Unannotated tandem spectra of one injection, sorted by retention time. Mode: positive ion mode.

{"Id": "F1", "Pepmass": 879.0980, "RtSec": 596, "x": [158.9648, 200.9529, 213.1066, 226.9477, 226.9959, 362.9214, 544.9522, 832.1654, 843.6089, 856.5948, 865.2821, 876.1148, 877.1297, 879.0988], "int": [127, 106, 58, 198, 54, 152, 61, 87, 101, 91, 61, 96, 129, 999]}

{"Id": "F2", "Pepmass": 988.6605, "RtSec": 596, "x": [158.9611, 226.9531, 337.1083, 362.9258, 430.9048, 447.9024, 863.8103, 959.6362, 960.1637, 960.6424, 966.1678, 967.1901, 986.6798, 988.6679], "int": [112, 527, 78, 80, 52, 47, 58, 104, 71, 66, 145, 47, 54, 999]}

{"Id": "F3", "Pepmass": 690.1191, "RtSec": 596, "x": [158.9640, 216.9264, 218.9178, 226.9483, 666.7892, 667.1153, 667.4628, 667.7928, 667.9862, 668.1309, 668.4613, 686.4437, 686.8094, 687.4606], "int": [365, 150, 126, 225, 195, 195, 693, 999, 123, 577, 183, 342, 187, 299]}

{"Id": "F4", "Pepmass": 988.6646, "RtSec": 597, "x": [129.9917, 158.9647, 186.1310, 226.9496, 370.6551, 901.5947, 942.6346, 959.6309, 965.6565, 966.1502, 966.6484, 986.1587, 986.6857, 988.6595], "int": [51, 103, 57, 254, 58, 59, 54, 65, 137, 120, 56, 83, 226, 999]}

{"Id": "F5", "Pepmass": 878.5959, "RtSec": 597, "x": [132.9875, 200.9559, 212.1642, 216.9238, 226.9496, 265.9607, 371.2426, 430.9131, 844.0774, 855.5826, 856.0901, 874.1013, 876.6031, 878.5928], "int": [67, 75, 67, 59, 198, 60, 56, 79, 56, 162, 62, 59, 91, 999]}

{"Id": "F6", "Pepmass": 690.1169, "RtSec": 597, "x": [158.9684, 226.9535, 352.9167, 420.8835, 666.7684, 667.1014, 667.4631, 667.7150, 667.7879, 668.1227, 668.4634, 686.4438, 686.7897, 687.1251], "int": [124, 171, 152, 122, 204, 122, 947, 147, 778, 999, 244, 353, 320, 152]}

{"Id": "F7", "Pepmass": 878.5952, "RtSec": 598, "x": [158.9626, 200.9512, 216.9224, 226.9507, 298.9858, 362.9264, 843.5580, 844.0738, 855.5843, 856.1006, 874.1324, 875.1046, 876.1265, 878.5905], "int": [69, 113, 83, 257, 60, 76, 79, 60, 146, 70, 87, 77, 67, 999]}

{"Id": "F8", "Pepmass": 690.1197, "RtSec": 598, "x": [158.9651, 226.9487, 420.8896, 666.7787, 667.0718, 667.1115, 667.4565, 667.7828, 668.1302, 668.4584, 686.4395, 686.7838, 687.1266, 687.4435], "int": [103, 222, 121, 131, 142, 103, 883, 999, 667, 385, 235, 310, 215, 121]}

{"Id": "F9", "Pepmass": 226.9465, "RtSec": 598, "x": [90.9761, 91.9798, 108.9854, 117.9823, 158.9304, 158.9628, 159.9658, 179.9852, 184.2010], "int": [999, 24, 27, 21, 22, 400, 40, 23, 27]}

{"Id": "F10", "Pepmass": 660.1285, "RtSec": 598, "x": [81.0303, 158.9603, 226.9470, 320.8629, 337.1102, 352.8933, 362.9206, 363.8942, 389.2567, 656.7698, 657.4407, 657.7753, 658.1031, 658.4489], "int": [289, 195, 283, 160, 137, 223, 175, 160, 149, 132, 547, 999, 260, 286]}

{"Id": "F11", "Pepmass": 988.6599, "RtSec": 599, "x": [90.9770, 158.9633, 226.9485, 243.9375, 420.8800, 498.9015, 738.5015, 959.6583, 965.6610, 966.1666, 966.6765, 986.1868, 986.6783, 988.6636], "int": [47, 91, 242, 33, 21, 24, 23, 24, 64, 45, 32, 64, 61, 999]}

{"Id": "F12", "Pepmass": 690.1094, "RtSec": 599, "x": [158.9642, 216.9206, 226.9496, 352.8944, 666.7887, 667.1181, 667.4485, 667.5465, 667.7903, 668.1273, 668.4616, 686.4380, 686.7964, 687.1366], "int": [116, 199, 481, 148, 187, 268, 959, 116, 999, 319, 223, 290, 128, 177]}

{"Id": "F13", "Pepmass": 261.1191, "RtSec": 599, "x": [90.9751, 97.0900, 145.0992, 155.0609, 159.1125, 185.0984, 189.0896, 201.1662, 219.1226], "int": [826, 214, 214, 173, 418, 275, 999, 296, 163]}

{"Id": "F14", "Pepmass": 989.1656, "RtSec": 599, "x": [87.0436, 158.9640, 226.9518, 959.6675, 960.6556, 965.6579, 966.1625, 966.6651, 966.7021, 967.1639, 986.1860, 986.6899, 987.1858, 989.1673], "int": [33, 31, 219, 18, 22, 62, 39, 24, 20, 18, 31, 94, 51, 999]}

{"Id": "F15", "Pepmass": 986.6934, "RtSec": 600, "x": [198.1331, 216.9213, 226.9518, 324.8910, 362.9344, 936.6343, 937.1367, 938.1349, 965.6021, 965.6588, 966.1492, 966.6566, 967.1776, 986.6927], "int": [147, 147, 999, 147, 169, 156, 244, 153, 203, 615, 559, 256, 194, 446]}

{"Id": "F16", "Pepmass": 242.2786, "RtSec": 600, "x": [83.0862, 85.0989, 98.1039, 107.9660, 130.9665, 175.0362, 198.2240], "int": [205, 196, 154, 999, 222, 171, 137]}

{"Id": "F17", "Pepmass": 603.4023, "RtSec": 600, "x": [158.9654, 162.0104, 162.9980, 184.8979, 211.0934, 226.9504, 257.2638, 272.0516, 345.2340, 353.7754, 362.9319, 581.6395, 601.5165, 603.4109], "int": [154, 67, 108, 78, 64, 480, 73, 64, 78, 94, 85, 83, 147, 999]}

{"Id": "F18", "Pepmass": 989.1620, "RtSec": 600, "x": [87.0450, 90.9738, 158.9628, 226.9504, 337.1073, 430.9201, 959.6375, 965.6490, 966.1671, 966.6683, 986.1923, 986.6839, 987.1989, 989.1630], "int": [32, 18, 34, 96, 23, 25, 22, 49, 101, 38, 47, 48, 53, 999]}

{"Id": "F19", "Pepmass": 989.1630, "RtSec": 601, "x": [99.0779, 226.9488, 379.9163, 902.1147, 936.6364, 942.6586, 965.6572, 966.1595, 966.6599, 967.1762, 986.1828, 986.6895, 987.1872, 989.1628], "int": [10, 96, 14, 10, 16, 14, 46, 59, 28, 24, 44, 37, 41, 999]}

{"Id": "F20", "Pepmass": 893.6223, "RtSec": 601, "x": [87.0441, 226.9495, 282.8202, 312.9809, 362.9243, 417.2324, 535.8654, 760.9113, 836.0664, 859.4464, 880.0111, 891.4297, 891.8279, 893.6159], "int": [68, 279, 51, 51, 55, 52, 59, 62, 62, 59, 68, 62, 54, 999]}

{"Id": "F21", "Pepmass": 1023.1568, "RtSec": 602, "x": [226.9489, 243.9399, 362.9250, 430.9129, 965.6239, 966.6591, 988.6728, 989.1545, 989.6827, 990.1760, 990.5749, 990.6688, 1019.1974, 1019.7119], "int": [726, 188, 326, 205, 153, 168, 801, 999, 579, 433, 148, 148, 155, 260]}

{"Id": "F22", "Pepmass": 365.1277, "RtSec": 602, "x": [90.9767, 91.9792, 92.9737, 158.9635, 183.1915, 226.9508, 227.9582, 230.9815, 243.0709, 243.0969, 252.1093, 253.0801, 296.9821, 363.2434], "int": [896, 36, 37, 932, 47, 999, 49, 36, 52, 46, 44, 46, 37, 171]}

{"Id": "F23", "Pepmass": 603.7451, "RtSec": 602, "x": [89.0503, 132.9862, 226.9476, 247.1772, 252.8825, 265.9615, 305.9936, 362.9157, 365.1358, 409.7669, 434.9863, 598.2138, 601.3657, 603.7444], "int": [101, 118, 377, 104, 93, 101, 96, 84, 197, 90, 90, 93, 118, 999]}

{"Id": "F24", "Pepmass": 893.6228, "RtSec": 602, "x": [90.9748, 158.9622, 162.9907, 216.9197, 226.9530, 252.8736, 352.8991, 354.8944, 430.9183, 487.9454, 498.8920, 556.8590, 856.7605, 893.6221], "int": [110, 67, 51, 77, 263, 86, 73, 54, 107, 65, 64, 86, 57, 999]}

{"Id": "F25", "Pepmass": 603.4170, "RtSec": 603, "x": [90.9760, 113.1309, 129.9849, 158.9665, 191.1519, 226.9493, 284.8149, 298.9765, 332.1306, 337.1133, 465.2296, 601.4747, 601.5192, 603.4098], "int": [99, 60, 76, 95, 49, 69, 76, 60, 51, 60, 58, 69, 99, 999]}

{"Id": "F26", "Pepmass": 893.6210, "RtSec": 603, "x": [99.0804, 102.8737, 216.9210, 226.9514, 311.9380, 414.0141, 420.8890, 430.9150, 469.7105, 731.5191, 881.8468, 890.0093, 891.1475, 893.6253], "int": [89, 65, 119, 400, 97, 80, 65, 120, 60, 60, 63, 62, 78, 999]}

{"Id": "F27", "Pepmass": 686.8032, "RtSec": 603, "x": [158.9662, 216.9184, 226.9494, 362.9169, 379.8878, 509.3087, 568.8998, 666.7845, 667.1198, 667.4639, 667.7897, 668.1317, 683.4558, 686.8007], "int": [235, 102, 166, 72, 68, 68, 74, 143, 362, 498, 276, 299, 117, 999]}

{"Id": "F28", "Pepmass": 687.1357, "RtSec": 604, "x": [226.9511, 352.9062, 487.3370, 662.8414, 666.7716, 667.1077, 667.1451, 667.4591, 667.7901, 668.1116, 668.4620, 684.4489, 685.4421, 687.1392], "int": [328, 78, 69, 81, 249, 124, 128, 206, 164, 78, 69, 110, 999, 824]}

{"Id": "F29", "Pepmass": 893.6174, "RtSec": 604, "x": [216.9213, 226.9536, 315.1947, 359.2434, 758.8914, 815.5577, 869.5865, 873.0894, 875.8417, 880.4061, 882.7537, 890.8043, 891.1693, 893.6255], "int": [55, 314, 60, 43, 52, 62, 66, 45, 55, 47, 53, 45, 57, 999]}

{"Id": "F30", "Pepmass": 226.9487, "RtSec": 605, "x": [90.9764, 108.9864, 158.9633, 226.9496], "int": [999, 31, 387, 21]}

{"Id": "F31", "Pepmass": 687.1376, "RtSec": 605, "x": [139.0788, 216.9253, 226.9512, 243.9369, 312.9938, 666.7712, 667.4466, 667.7805, 668.1228, 668.8008, 684.4573, 685.3737, 685.4370, 687.1385], "int": [62, 64, 142, 62, 62, 152, 62, 166, 119, 59, 106, 73, 999, 840]}

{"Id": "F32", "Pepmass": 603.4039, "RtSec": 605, "x": [90.9759, 129.9873, 158.9592, 226.9487, 228.9540, 244.1646, 294.9267, 337.1066, 347.1591, 430.9135, 531.3201, 538.0465, 601.3246, 603.4063], "int": [67, 47, 64, 102, 40, 43, 47, 61, 43, 72, 50, 39, 54, 999]}

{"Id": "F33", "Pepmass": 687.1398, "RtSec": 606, "x": [158.9600, 216.9225, 226.9506, 647.6340, 666.7788, 667.1003, 667.4506, 667.7763, 668.1307, 684.4630, 684.5045, 685.0473, 685.4364, 687.1405], "int": [66, 70, 133, 54, 173, 87, 79, 88, 114, 59, 59, 53, 720, 999]}

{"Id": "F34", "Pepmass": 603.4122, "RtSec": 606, "x": [80.9380, 82.9467, 101.0697, 129.9851, 158.9626, 226.9519, 241.2529, 325.9153, 337.1100, 363.9340, 428.2652, 434.8776, 544.0392, 603.4130], "int": [32, 28, 30, 34, 76, 160, 26, 25, 61, 52, 25, 31, 25, 999]}

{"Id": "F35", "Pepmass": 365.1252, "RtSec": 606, "x": [90.9768, 106.9644, 110.9884, 156.1181, 158.9644, 160.9649, 226.9514, 227.0195, 228.9544, 243.1002, 325.2005, 345.8378, 363.2263, 363.2539], "int": [745, 45, 42, 43, 694, 48, 999, 57, 56, 122, 50, 43, 42, 90]}

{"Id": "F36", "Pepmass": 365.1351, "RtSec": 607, "x": [90.9762, 158.9348, 158.9641, 158.9950, 159.9607, 161.0159, 162.9973, 226.9496, 227.9523, 252.8749, 348.2816, 363.2379, 363.3080, 365.1355], "int": [145, 14, 78, 8, 7, 9, 14, 188, 13, 9, 8, 18, 10, 999]}

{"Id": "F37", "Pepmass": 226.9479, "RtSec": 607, "x": [90.9769, 158.9633, 184.2054, 226.9491], "int": [999, 303, 24, 35]}

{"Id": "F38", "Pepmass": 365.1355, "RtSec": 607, "x": [90.9771, 129.9848, 158.9634, 161.0166, 162.9985, 226.9492, 227.9537, 228.9582, 240.9755, 243.0948, 296.9873, 363.2058, 363.2473, 365.1353], "int": [121, 9, 146, 7, 12, 154, 11, 8, 7, 7, 7, 9, 26, 999]}

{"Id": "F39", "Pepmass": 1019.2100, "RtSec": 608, "x": [226.9520, 233.1723, 352.8964, 430.9117, 566.8943, 988.6571, 989.1591, 995.1924, 1015.2131, 1015.7047, 1016.3850, 1016.7010, 1017.6866, 1019.2047], "int": [496, 83, 79, 177, 83, 98, 249, 85, 100, 77, 85, 138, 999, 935]}

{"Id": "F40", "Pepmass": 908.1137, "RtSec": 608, "x": [158.9635, 226.9523, 294.9351, 362.9233, 430.9169, 566.8984, 634.8752, 702.8717, 770.8494, 873.0745, 884.6226, 885.1342, 904.1191, 908.1133], "int": [444, 999, 147, 215, 242, 141, 182, 182, 215, 166, 160, 172, 131, 645]}

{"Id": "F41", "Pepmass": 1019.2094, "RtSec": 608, "x": [81.0297, 200.9541, 226.9512, 362.9329, 420.8846, 503.3319, 545.9247, 546.8640, 988.6595, 989.6740, 994.6810, 1016.7398, 1017.6848, 1019.2037], "int": [76, 114, 485, 68, 74, 69, 69, 74, 101, 149, 73, 86, 777, 999]}

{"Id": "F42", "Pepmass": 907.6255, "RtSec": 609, "x": [158.9603, 226.9513, 294.9425, 362.9276, 430.9136, 498.8959, 566.8835, 634.8699, 872.5817, 874.1130, 884.6169, 885.1172, 903.6436, 907.6207], "int": [144, 999, 174, 335, 243, 135, 230, 168, 178, 138, 120, 116, 157, 683]}

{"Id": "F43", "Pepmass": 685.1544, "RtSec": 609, "x": [81.0307, 117.0906, 158.9638, 200.1239, 216.9167, 226.9545, 248.1633, 325.2108, 379.9078, 635.4283, 643.4480, 671.7273, 683.4860, 685.1446], "int": [574, 475, 999, 445, 524, 554, 435, 663, 435, 465, 554, 435, 544, 990]}

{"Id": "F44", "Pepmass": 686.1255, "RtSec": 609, "x": [87.0434, 90.9761, 158.9621, 175.1310, 226.9532, 243.9485, 503.3217, 667.1172, 667.4275, 667.7947, 669.3965, 683.9319, 684.4554, 686.1272], "int": [60, 92, 72, 87, 165, 80, 62, 114, 71, 122, 61, 59, 79, 999]}

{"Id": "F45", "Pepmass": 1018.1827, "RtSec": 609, "x": [226.9483, 294.9417, 362.9271, 431.9215, 479.0245, 566.8842, 677.0959, 883.6677, 936.6421, 965.6882, 966.3251, 1015.1898, 1016.2054, 1018.1791], "int": [351, 60, 71, 52, 59, 113, 68, 63, 57, 65, 53, 96, 88, 999]}

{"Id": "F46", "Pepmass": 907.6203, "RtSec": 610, "x": [158.9624, 226.9525, 362.9247, 430.9144, 566.8875, 634.8890, 702.8612, 863.5773, 872.5734, 874.1110, 885.1126, 903.1152, 903.6384, 907.6143], "int": [182, 999, 148, 207, 101, 161, 155, 166, 143, 138, 99, 96, 92, 629]}

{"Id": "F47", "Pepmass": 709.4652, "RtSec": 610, "x": [365.1371, 686.1219, 686.4657, 686.8019, 687.1401, 687.4677, 687.8185, 705.8031, 705.9092, 706.1398, 706.4908, 707.4467, 707.4843, 709.4754], "int": [387, 195, 321, 999, 878, 757, 212, 232, 148, 417, 217, 185, 215, 247]}

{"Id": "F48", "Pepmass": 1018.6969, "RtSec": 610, "x": [226.9497, 362.9223, 430.9168, 566.8995, 988.6635, 989.1758, 994.6885, 995.1976, 995.6729, 1015.2006, 1015.7136, 1016.2226, 1016.7208, 1018.6974], "int": [125, 30, 48, 31, 78, 32, 42, 66, 54, 46, 108, 68, 54, 999]}

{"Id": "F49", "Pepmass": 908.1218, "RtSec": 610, "x": [158.9657, 226.9513, 243.9442, 362.9277, 430.9100, 498.8933, 566.8900, 634.8694, 702.8702, 872.6033, 873.6213, 884.6106, 885.1360, 908.1228], "int": [250, 875, 93, 440, 309, 111, 103, 113, 152, 105, 144, 170, 103, 999]}

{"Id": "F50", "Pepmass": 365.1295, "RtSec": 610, "x": [90.9759, 158.9641, 161.0181, 177.0118, 226.9170, 226.9498, 228.9559, 243.0983, 249.1010, 249.7564, 252.8785, 290.2089, 320.8926, 363.2449], "int": [823, 522, 59, 43, 38, 999, 45, 118, 38, 48, 53, 61, 40, 315]}

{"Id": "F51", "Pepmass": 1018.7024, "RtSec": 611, "x": [158.9663, 226.9515, 362.9298, 472.9291, 988.6790, 994.6898, 995.1645, 995.2327, 995.6797, 1015.2121, 1015.7057, 1016.2210, 1016.7025, 1018.6972], "int": [37, 135, 60, 31, 57, 38, 41, 30, 65, 62, 42, 86, 72, 999]}

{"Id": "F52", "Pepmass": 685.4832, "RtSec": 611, "x": [117.0931, 216.9218, 233.1869, 237.0659, 530.8446, 662.9202, 671.1053, 677.5648, 683.4675, 683.7373], "int": [999, 873, 746, 676, 802, 633, 943, 731, 746, 676]}

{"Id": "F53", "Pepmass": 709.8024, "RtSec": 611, "x": [200.9472, 226.9513, 298.9734, 365.1403, 686.1162, 686.4611, 686.7982, 687.1354, 687.4080, 687.4753, 687.8052, 705.8016, 706.1370, 707.4885], "int": [218, 269, 151, 318, 306, 384, 999, 349, 193, 573, 431, 140, 138, 291]}

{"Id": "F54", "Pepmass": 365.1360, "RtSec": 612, "x": [90.9765, 101.0617, 158.9642, 163.0011, 226.9524, 227.9370, 228.9549, 230.9883, 243.0998, 298.9687, 363.1652, 363.2468, 365.1368], "int": [165, 6, 172, 10, 205, 9, 6, 7, 12, 9, 8, 25, 999]}

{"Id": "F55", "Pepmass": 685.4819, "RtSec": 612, "x": [81.0322, 87.0435, 226.9486, 244.1619, 321.2149, 371.2440, 577.6002, 633.2414, 654.1339, 670.5541, 683.4481, 683.6442, 683.7251], "int": [238, 342, 999, 282, 181, 189, 189, 258, 205, 197, 346, 242, 258]}

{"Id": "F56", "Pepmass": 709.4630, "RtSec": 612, "x": [226.9509, 337.1045, 365.1410, 686.1227, 686.4572, 686.8000, 687.1331, 687.4763, 687.8105, 688.1389, 705.8125, 706.1417, 706.4686, 707.4860], "int": [285, 156, 338, 199, 484, 999, 985, 390, 192, 300, 129, 369, 259, 307]}

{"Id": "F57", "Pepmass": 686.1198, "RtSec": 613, "x": [81.0318, 175.1345, 215.1451, 216.9250, 226.9504, 379.9156, 670.7841, 671.4517, 683.4485, 683.9451, 684.3414, 684.4634, 684.5237, 686.1235], "int": [35, 21, 41, 20, 34, 39, 25, 18, 35, 22, 19, 38, 22, 999]}

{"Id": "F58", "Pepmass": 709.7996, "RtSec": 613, "x": [226.9531, 337.1151, 365.1373, 686.1197, 686.4609, 686.7984, 687.1390, 687.4739, 687.8081, 705.8024, 706.1523, 706.4770, 707.1396, 707.4883], "int": [285, 117, 515, 892, 654, 919, 999, 837, 317, 140, 157, 225, 117, 115]}

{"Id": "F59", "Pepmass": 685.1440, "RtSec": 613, "x": [81.0297, 87.0450, 101.0942, 158.9653, 200.1242, 226.9466, 243.9460, 362.9342, 389.2488, 670.7748, 682.4717, 682.5501, 683.4285, 683.4570], "int": [462, 999, 453, 562, 470, 881, 554, 420, 604, 428, 445, 420, 436, 504]}

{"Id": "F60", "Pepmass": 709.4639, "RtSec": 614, "x": [90.9775, 226.9525, 365.1359, 686.1252, 686.4567, 686.8001, 687.1414, 687.4764, 687.8070, 705.8115, 706.1588, 706.4710, 706.8100, 707.4910], "int": [161, 152, 310, 300, 607, 834, 999, 393, 288, 248, 241, 185, 166, 112]}

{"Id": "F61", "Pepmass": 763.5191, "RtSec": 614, "x": [101.0704, 102.0751, 158.9637, 226.9523, 243.9381, 362.9276, 430.9090, 461.8857, 488.8613, 556.8522, 686.8028, 727.4677, 731.7527, 760.1872], "int": [999, 83, 51, 191, 31, 79, 77, 47, 35, 34, 31, 51, 29, 35]}

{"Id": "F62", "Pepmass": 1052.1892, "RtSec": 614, "x": [158.9644, 226.9503, 362.9187, 566.8989, 983.0001, 994.6718, 1017.6726, 1018.1927, 1018.7076, 1019.2086, 1019.6960, 1020.1843, 1047.7207, 1052.1980], "int": [197, 559, 105, 157, 102, 139, 999, 841, 829, 493, 223, 105, 131, 118]}

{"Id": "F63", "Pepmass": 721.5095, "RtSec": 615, "x": [158.9616, 216.9229, 226.9512, 362.9265, 383.1438, 430.9163, 439.2057, 551.3296, 663.4542, 664.4585, 685.4399, 686.4525, 719.4864, 721.5044], "int": [34, 26, 127, 28, 27, 38, 46, 34, 22, 33, 999, 96, 27, 160]}

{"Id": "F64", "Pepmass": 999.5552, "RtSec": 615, "x": [226.9506, 337.1050, 338.1083, 362.9265, 685.4377, 686.4417, 687.4425], "int": [74, 999, 220, 22, 179, 72, 25]}

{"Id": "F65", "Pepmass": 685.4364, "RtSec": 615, "x": [684.4608, 685.2584, 685.4362, 685.8086], "int": [7, 6, 999, 5]}

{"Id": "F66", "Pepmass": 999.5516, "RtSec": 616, "x": [226.9509, 337.1046, 338.1071, 339.1120, 685.4373, 686.4425, 687.4444, 999.5573], "int": [35, 999, 186, 32, 135, 80, 21, 22]}

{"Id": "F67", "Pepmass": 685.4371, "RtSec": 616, "x": [685.4372], "int": [999]}

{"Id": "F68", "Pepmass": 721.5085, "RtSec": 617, "x": [226.9508, 327.0748, 495.2661, 551.3295, 607.3912, 663.4512, 685.4370, 686.4382, 721.5060], "int": [49, 26, 41, 22, 21, 32, 999, 116, 126]}

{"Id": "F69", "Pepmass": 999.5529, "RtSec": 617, "x": [226.9507, 337.1047, 338.1073, 339.1086, 685.4362, 686.4430], "int": [28, 999, 173, 37, 185, 65]}

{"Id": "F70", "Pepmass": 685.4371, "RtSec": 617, "x": [685.4378], "int": [999]}

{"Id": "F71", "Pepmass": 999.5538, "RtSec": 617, "x": [226.9507, 337.1052, 338.1088, 339.1131, 685.4345, 686.4440], "int": [40, 999, 217, 25, 155, 95]}

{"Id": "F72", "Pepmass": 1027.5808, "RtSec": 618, "x": [158.9553, 226.9491, 362.2346, 362.9207, 365.1331, 366.1347, 367.1353, 420.8885, 430.9137, 685.4377, 686.4296, 1025.6587], "int": [22, 271, 40, 43, 999, 235, 33, 25, 32, 118, 56, 81]}

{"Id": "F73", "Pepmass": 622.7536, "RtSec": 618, "x": [192.9336, 200.9516, 216.9213, 226.9509, 243.9474, 284.9138, 340.3592, 352.8958, 353.9286, 420.8760, 619.3608, 619.4551, 620.3654, 622.7510], "int": [100, 131, 162, 199, 90, 88, 105, 101, 100, 201, 367, 139, 256, 999]}

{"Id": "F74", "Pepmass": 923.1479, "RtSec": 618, "x": [158.9650, 226.9498, 243.9375, 256.9498, 257.1381, 261.1257, 262.1831, 362.9185, 685.4316, 719.8557, 919.6144, 921.5870, 921.6359, 923.1392], "int": [323, 612, 109, 147, 145, 111, 135, 165, 250, 200, 178, 167, 210, 999]}

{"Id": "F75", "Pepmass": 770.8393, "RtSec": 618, "x": [158.9644, 216.9154, 226.9512, 298.9711, 362.9260, 430.9121, 431.9176, 498.9013, 566.8868, 610.4205, 634.8434, 635.8751, 745.1799, 767.5085], "int": [419, 54, 999, 57, 247, 356, 77, 126, 187, 57, 58, 62, 66, 78]}

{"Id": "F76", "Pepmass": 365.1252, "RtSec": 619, "x": [90.9762, 158.9635, 159.9656, 162.0151, 163.0010, 226.9511, 227.9494, 230.9892, 243.1065, 278.1044, 296.9617, 298.9940, 363.1203, 363.2451], "int": [960, 999, 33, 34, 110, 979, 72, 34, 61, 36, 32, 34, 43, 123]}

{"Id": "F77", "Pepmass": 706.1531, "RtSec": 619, "x": [90.9751, 158.9633, 200.9500, 226.9513, 362.9265, 365.1334, 430.9125, 498.8947, 686.1166, 686.4537, 686.7983, 687.1328, 687.4760, 706.1461], "int": [169, 378, 110, 999, 111, 213, 646, 78, 107, 139, 254, 227, 118, 698]}

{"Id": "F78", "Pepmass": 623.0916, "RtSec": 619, "x": [90.9770, 216.9233, 226.9477, 319.2208, 323.0585, 340.3572, 352.8996, 420.9233, 429.2989, 515.3238, 619.3538, 620.3681, 620.4539, 623.0915], "int": [114, 236, 598, 101, 104, 163, 220, 119, 93, 111, 160, 362, 101, 999]}

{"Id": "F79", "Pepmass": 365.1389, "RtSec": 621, "x": [90.9770, 158.9640, 161.0169, 163.0002, 176.9792, 184.8902, 207.2195, 226.9521, 227.9581, 228.9450, 244.9695, 363.2391, 365.1365], "int": [115, 151, 13, 8, 7, 8, 8, 144, 8, 7, 8, 15, 999]}

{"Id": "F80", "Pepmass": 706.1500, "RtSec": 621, "x": [90.9774, 158.9637, 226.9512, 227.9552, 362.9276, 365.1362, 430.9142, 498.9046, 686.8123, 687.1426, 687.4781, 704.1701, 704.4741, 706.1481], "int": [198, 243, 999, 98, 220, 193, 550, 107, 193, 207, 159, 83, 97, 574]}

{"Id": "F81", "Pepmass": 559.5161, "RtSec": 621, "x": [90.9788, 158.9658, 162.9945, 216.9222, 226.9523, 331.9702, 348.7633, 352.8885, 497.0258, 515.3146, 524.8215, 537.3608, 557.4998, 559.5214], "int": [45, 53, 20, 43, 46, 20, 25, 22, 22, 56, 20, 20, 35, 999]}

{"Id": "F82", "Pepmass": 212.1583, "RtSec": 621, "x": [123.1171, 130.0501, 130.0858, 131.0937, 170.0828], "int": [23, 28, 999, 93, 43]}

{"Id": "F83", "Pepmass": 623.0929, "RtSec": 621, "x": [90.9769, 158.9642, 216.9221, 226.9572, 311.3009, 420.8911, 430.9261, 460.2719, 488.8700, 619.4286, 620.3268, 620.3696, 621.4179, 623.0952], "int": [142, 213, 191, 265, 287, 216, 210, 123, 157, 120, 123, 555, 247, 999]}

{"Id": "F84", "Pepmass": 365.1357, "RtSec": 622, "x": [90.9764, 129.9918, 158.9638, 161.0119, 162.9971, 184.8901, 226.9171, 226.9515, 230.9066, 243.0973, 244.1113, 363.2491, 365.1360], "int": [163, 6, 185, 6, 5, 9, 7, 176, 7, 12, 8, 13, 999]}

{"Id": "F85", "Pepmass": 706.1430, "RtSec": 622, "x": [158.9619, 226.9513, 362.9241, 365.1437, 430.8594, 430.9115, 498.9006, 669.9275, 686.8112, 687.1320, 687.4832, 687.7988, 704.4794, 706.1480], "int": [156, 786, 303, 145, 73, 403, 135, 95, 189, 232, 117, 80, 121, 999]}

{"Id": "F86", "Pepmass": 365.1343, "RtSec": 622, "x": [90.9759, 129.9849, 158.9637, 163.0012, 163.1009, 226.9495, 227.9541, 228.9559, 252.8815, 294.9456, 363.2063, 363.2471, 365.1349], "int": [114, 5, 177, 5, 5, 176, 15, 10, 8, 6, 6, 7, 999]}

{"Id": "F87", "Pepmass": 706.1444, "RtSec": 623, "x": [90.9767, 158.9624, 226.9507, 227.9547, 294.9386, 362.9225, 365.1344, 430.9109, 498.9048, 686.1158, 686.7992, 704.4775, 704.4968, 706.1410], "int": [51, 156, 409, 47, 46, 147, 75, 286, 61, 55, 47, 64, 64, 999]}

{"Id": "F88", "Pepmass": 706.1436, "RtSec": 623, "x": [117.0928, 158.9609, 226.9509, 362.9255, 365.1364, 366.1424, 430.9106, 498.8986, 566.8933, 686.7962, 687.1317, 690.1301, 704.4770, 706.1408], "int": [42, 100, 379, 81, 91, 58, 276, 59, 46, 80, 61, 38, 67, 999]}

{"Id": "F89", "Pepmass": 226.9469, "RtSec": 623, "x": [90.9763, 108.9845, 158.9360, 158.9637], "int": [999, 23, 24, 246]}

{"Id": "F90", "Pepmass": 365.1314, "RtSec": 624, "x": [90.9756, 91.9810, 158.9621, 162.9971, 184.8852, 185.1661, 226.8986, 226.9504, 227.9560, 243.0929, 353.1178, 363.1628, 363.2377, 365.1338], "int": [206, 7, 92, 15, 10, 7, 9, 180, 30, 16, 10, 12, 15, 999]}

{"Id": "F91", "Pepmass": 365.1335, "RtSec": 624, "x": [90.9770, 158.9636, 159.9654, 184.8874, 226.9008, 226.9512, 227.9604, 235.1125, 277.1690, 298.9688, 328.3241, 363.1660, 363.2472, 365.1357], "int": [157, 110, 12, 9, 5, 222, 19, 5, 9, 5, 6, 6, 17, 999]}

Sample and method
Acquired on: maXis
This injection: run type: blank
Project: Danone fermentation study
